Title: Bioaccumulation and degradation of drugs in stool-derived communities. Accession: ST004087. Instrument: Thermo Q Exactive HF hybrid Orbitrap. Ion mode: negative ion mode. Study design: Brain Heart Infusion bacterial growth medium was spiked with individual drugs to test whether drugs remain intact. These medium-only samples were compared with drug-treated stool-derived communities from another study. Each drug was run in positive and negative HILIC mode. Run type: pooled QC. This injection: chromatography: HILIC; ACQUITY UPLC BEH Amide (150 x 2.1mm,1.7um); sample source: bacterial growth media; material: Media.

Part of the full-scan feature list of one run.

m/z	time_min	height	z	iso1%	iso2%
451.0669	1.72	3.9e5	-	-	-
103.0028	1.72	3.2e5	-	-	-
349.1270	1.72	2.9e5	-	-	-
493.1250	1.72	2.2e5	-	-	-
173.9256	1.72	1.6e5	-	-	-
154.9801	1.72	1.6e5	-	-	-
311.9978	1.72	1.1e6	1	13	-
435.1193	1.72	7.6e5	-	-	-
518.1452	1.72	6.2e5	-	-	-
503.2001	1.72	4.1e5	-	-	-
370.1004	1.72	3.3e5	-	-	-
335.1114	1.72	3.0e5	-	-	-
347.1111	1.72	2.4e5	-	-	-
299.0161	1.72	2.1e5	-	-	-
296.1253	1.72	1.7e5	-	-	-
291.0830	1.72	1.7e5	-	-	-
235.0822	1.72	1.6e5	-	-	-
190.0176	1.72	1.3e5	-	-	-
169.0976	1.73	6.2e5	-	-	-
383.1321	1.73	4.3e5	-	-	-
488.1794	1.73	4.1e5	-	-	-
509.2200	1.73	3.9e5	-	-	-
141.0186	1.73	3.3e5	-	-	-
317.9782	1.73	3.3e5	-	-	-
245.1141	1.73	3.2e5	-	-	-
276.0603	1.73	3.2e5	-	-	-
358.1985	1.73	3.1e5	-	-	-
187.9413	1.73	3.0e5	-	-	-
490.1950	1.73	2.7e5	-	-	-
386.1320	1.73	2.7e5	-	-	-
324.1569	1.73	1.8e5	-	-	-
96.9592	1.73	1.8e5	-	-	-
132.0295	1.73	1.4e5	-	-	-
292.0830	1.73	1.4e5	-	-	-
198.0880	1.74	1.5e6	1	12	13
281.0879	1.74	1.4e6	-	-	-
191.0492	1.74	8.2e5	-	-	-
148.0431	1.74	8.1e5	-	-	-
476.1792	1.74	7.4e5	1	25	-
263.0708	1.74	6.6e5	-	-	-
167.0820	1.74	4.4e5	-	-	-
204.9809	1.74	3.0e5	-	-	-
113.0071	1.74	2.9e5	-	-	-
305.0425	1.74	2.8e5	-	-	-
413.1682	1.74	2.6e5	-	-	-
402.1286	1.74	2.1e5	-	-	-
313.1999	1.74	2.0e5	-	-	-
299.1250	1.74	2.0e5	-	-	-
220.0647	1.74	1.8e5	-	-	-
212.0694	1.74	1.8e5	-	-	-
116.5421	1.74	1.7e5	-	-	-
270.1462	1.74	1.7e5	-	-	-
328.1514	1.74	1.5e5	-	-	-
78.2742	1.74	1.4e5	-	-	-
254.0452	1.74	1.4e5	-	-	-
78.2754	1.74	1.4e5	-	-	-
188.0018	1.74	1.1e6	-	-	-
78.0232	1.74	9.2e5	-	-	-
155.0819	1.74	7.4e5	-	-	-
201.0877	1.74	6.4e5	-	-	-
136.9906	1.74	5.3e5	-	-	-
399.1522	1.74	5.3e5	-	-	-
408.1167	1.74	4.3e5	-	-	-
139.0505	1.74	4.0e5	-	-	-
200.0694	1.74	3.7e5	-	-	-
412.0199	1.74	3.0e5	-	-	-
471.1850	1.74	2.8e5	-	-	-
411.1526	1.74	2.7e5	-	-	-
313.6500	1.74	2.3e5	-	-	-
310.5519	1.74	2.2e5	-	-	-
127.0505	1.74	2.1e5	-	-	-
232.9316	1.74	1.9e5	-	-	-
349.0755	1.74	1.8e5	-	-	-
244.1303	1.74	1.8e5	-	-	-
100.0031	1.74	1.7e5	-	-	-
279.0598	1.74	1.5e5	-	-	-
465.0720	1.74	1.4e5	-	-	-
541.1727	1.75	1.2e6	1	26	-
78.0247	1.75	1.0e6	-	-	-
512.1573	1.75	7.7e5	1	19	-
61.9874	1.75	7.4e5	-	-	-
458.1463	1.75	6.3e5	1	20	-
298.9974	1.75	5.8e5	-	-	-
567.1967	1.75	5.7e5	-	-	-
411.2253	1.75	5.2e5	1	23	-
474.0937	1.75	5.1e5	-	-	-
267.0602	1.75	3.6e5	-	-	-
82.9532	1.75	3.4e5	-	-	-
273.1458	1.75	2.6e5	-	-	-
453.0719	1.75	2.6e5	-	-	-
475.1586	1.75	2.6e5	-	-	-
421.1347	1.75	2.5e5	-	-	-
201.0336	1.75	2.4e5	-	-	-
190.0717	1.75	1.9e5	-	-	-
433.1343	1.75	1.9e5	-	-	-
373.1228	1.75	1.8e5	-	-	-
404.0884	1.75	1.6e5	-	-	-
297.0553	1.75	1.6e5	-	-	-
407.0171	1.75	1.5e5	-	-	-
192.0331	1.75	1.4e5	-	-	-
293.1144	1.75	1.3e5	-	-	-
116.5444	1.75	1.3e5	-	-	-
321.1091	1.76	8.1e5	1	14	-
329.1354	1.76	7.0e5	-	-	-
526.2275	1.76	4.2e5	1	24	-
540.1763	1.76	3.6e5	-	-	-
440.1423	1.76	3.4e5	-	-	-
426.2445	1.76	3.0e5	-	-	-
350.0511	1.76	2.9e5	-	-	-
263.1038	1.76	2.6e5	-	-	-
202.0176	1.76	2.1e5	-	-	-
146.0452	1.76	1.9e5	-	-	-
187.0179	1.76	1.7e5	-	-	-
595.2849	1.76	1.5e5	-	-	-
385.1732	1.76	1.5e5	-	-	-
282.0914	1.76	1.5e5	-	-	-
72.9921	1.76	1.4e5	-	-	-
519.1853	1.76	1.3e5	-	-	-
291.0988	1.76	1.0e6	-	-	-
366.0145	1.76	7.8e5	1	20	-
358.1445	1.76	3.7e5	1	35	-
247.0393	1.76	2.1e5	-	-	-
312.9951	1.76	1.9e5	-	-	-
269.1145	1.76	1.9e5	-	-	-
368.1830	1.76	1.6e5	-	-	-
354.1055	1.77	4.0e5	-	-	-
252.0876	1.77	2.2e5	-	-	-
290.0341	1.77	1.8e5	-	-	-
310.9974	1.77	1.6e5	-	-	-
425.1430	1.77	1.6e5	-	-	-
75.0078	1.78	1.1e6	-	-	-
328.1879	1.78	8.3e5	-	-	-
173.0450	1.78	5.1e5	-	-	-
362.0922	1.78	4.1e5	-	-	-
363.0289	1.78	1.8e5	-	-	-
453.2110	1.78	1.6e5	-	-	-
188.9326	1.78	1.5e5	-	-	-
290.1148	1.79	6.7e5	1	16	-
356.1214	1.79	4.3e5	-	-	-
336.1206	1.79	2.7e5	-	-	-
428.1424	1.79	2.3e5	-	-	-
405.1154	1.79	2.2e5	-	-	-
398.1029	1.79	1.5e5	-	-	-
348.1778	1.79	3.6e5	-	-	-
360.1779	1.79	1.8e5	-	-	-
112.0508	1.80	1.2e6	-	-	-
319.0784	1.80	6.9e5	1	15	-
338.1097	1.80	1.5e5	-	-	-
311.0986	1.80	1.3e5	-	-	-
162.0416	1.81	4.0e5	-	-	-
444.0995	1.81	1.8e5	-	-	-
114.0188	1.81	1.6e5	-	-	-
146.9379	1.81	1.2e6	-	-	-
330.1066	1.81	7.0e5	1	10	9
250.0569	1.81	2.6e5	-	-	-
280.0676	1.81	2.2e5	-	-	-
204.0510	1.81	1.9e5	-	-	-
282.1559	1.81	1.5e5	-	-	-
186.1131	1.82	9.4e5	-	-	-
165.0777	1.82	6.6e5	1	9	-
309.1014	1.82	2.6e5	-	-	-
294.0285	1.82	2.5e5	-	-	-
102.9479	1.82	2.4e5	-	-	-
184.0741	1.82	1.9e5	-	-	-
350.1436	1.82	1.9e5	-	-	-
312.1666	1.82	1.7e5	-	-	-
262.0915	1.82	1.6e5	-	-	-
313.1341	1.83	7.0e5	1	31	-
224.1138	1.83	6.7e5	1	9	-
241.0830	1.83	5.1e5	1	10	-
427.1270	1.83	2.1e5	-	-	-
389.1504	1.83	2.0e5	-	-	-
133.0786	1.83	1.8e5	-	-	-
211.0831	1.83	1.6e5	-	-	-
447.1920	1.83	1.3e5	-	-	-
143.0455	1.84	9.9e5	1	5	-
245.0779	1.84	5.8e5	-	-	-
254.1246	1.84	2.9e5	-	-	-
169.0613	1.84	1.7e5	-	-	-
130.9429	1.84	1.3e5	-	-	-
263.0885	1.84	1.3e5	-	-	-
425.2409	1.84	1.0e6	-	-	-
174.9330	1.84	2.4e5	-	-	-
197.0564	1.84	2.0e5	-	-	-
184.0611	1.85	6.9e5	1	10	-
313.1141	1.85	4.0e5	-	-	-
99.0443	1.85	3.7e5	-	-	-
101.0043	1.85	1.7e5	-	-	-
298.0546	1.85	1.6e5	-	-	-
255.0722	1.86	5.8e5	1	10	-
275.0388	1.86	3.2e5	-	-	-
261.0881	1.86	2.8e5	-	-	-
245.1142	1.86	2.6e5	-	-	-
216.0875	1.86	1.4e5	-	-	-
745.3582	1.86	7.7e5	1	44	13
215.0493	1.86	3.6e5	-	-	-
154.0616	1.86	1.4e5	-	-	-
101.0235	1.87	8.0e5	-	-	-
200.0561	1.87	2.8e5	-	-	-
485.2622	1.87	1.6e5	-	-	-
